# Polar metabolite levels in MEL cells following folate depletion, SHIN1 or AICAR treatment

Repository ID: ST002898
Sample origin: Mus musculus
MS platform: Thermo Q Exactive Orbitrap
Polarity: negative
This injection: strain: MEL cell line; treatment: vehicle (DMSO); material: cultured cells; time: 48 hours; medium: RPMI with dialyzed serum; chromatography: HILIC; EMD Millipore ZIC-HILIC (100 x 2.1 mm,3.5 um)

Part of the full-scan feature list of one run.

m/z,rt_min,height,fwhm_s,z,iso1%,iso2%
135.024,3.41,2.2e5,11,-,-,-
117.055,3.41,1.1e5,17,-,-,-
170.993,3.41,1.1e5,16,-,-,-
116.983,3.41,1.0e5,19,-,-,-
303.072,3.41,8.8e4,23,-,-,-
189.004,3.41,8.5e4,30,-,-,-
171.041,3.41,6.9e4,62,-,-,-
192.023,3.43,7.6e5,20,-,-,-
163.025,3.43,5.5e5,76,-,-,-
365.036,3.43,4.5e5,21,-,-,-
207.051,3.43,3.1e5,24,-,-,-
124.051,3.43,2.6e5,10,-,-,-
293.068,3.43,2.4e5,20,-,-,-
166.998,3.43,2.2e5,16,-,-,-
290.945,3.43,2.2e5,17,-,-,-
619.039,3.43,2.1e5,21,-,-,-
74.001,3.43,1.8e5,17,-,-,-
321.082,3.43,1.6e5,17,-,-,-
421.002,3.43,1.4e5,17,-,-,-
406.032,3.43,1.3e5,17,-,-,-
301.019,3.43,1.1e5,31,-,-,-
277.056,3.43,1.1e5,24,-,-,-
227.019,3.43,1.0e5,33,-,-,-
409.099,3.43,1.0e5,24,-,-,-
363.057,3.43,8.0e4,11,-,-,-
230.030,3.46,3.2e5,20,-,-,-
360.074,3.46,1.2e5,14,-,-,-
168.954,3.46,1.2e5,20,-,-,-
463.089,3.46,8.5e4,11,-,-,-
314.088,3.46,8.1e4,28,-,-,-
171.077,3.46,7.3e4,16,-,-,-
77.024,3.48,2.5e5,23,-,-,-
138.019,3.48,2.3e5,17,-,-,-
254.078,3.48,1.4e5,17,-,-,-
94.030,3.48,1.4e5,13,-,-,-
127.051,3.48,1.2e5,57,-,-,-
375.085,3.48,1.1e5,17,-,-,-
301.104,3.48,1.0e5,10,-,-,-
329.062,3.48,8.9e4,16,-,-,-
286.104,3.48,8.1e4,16,-,-,-
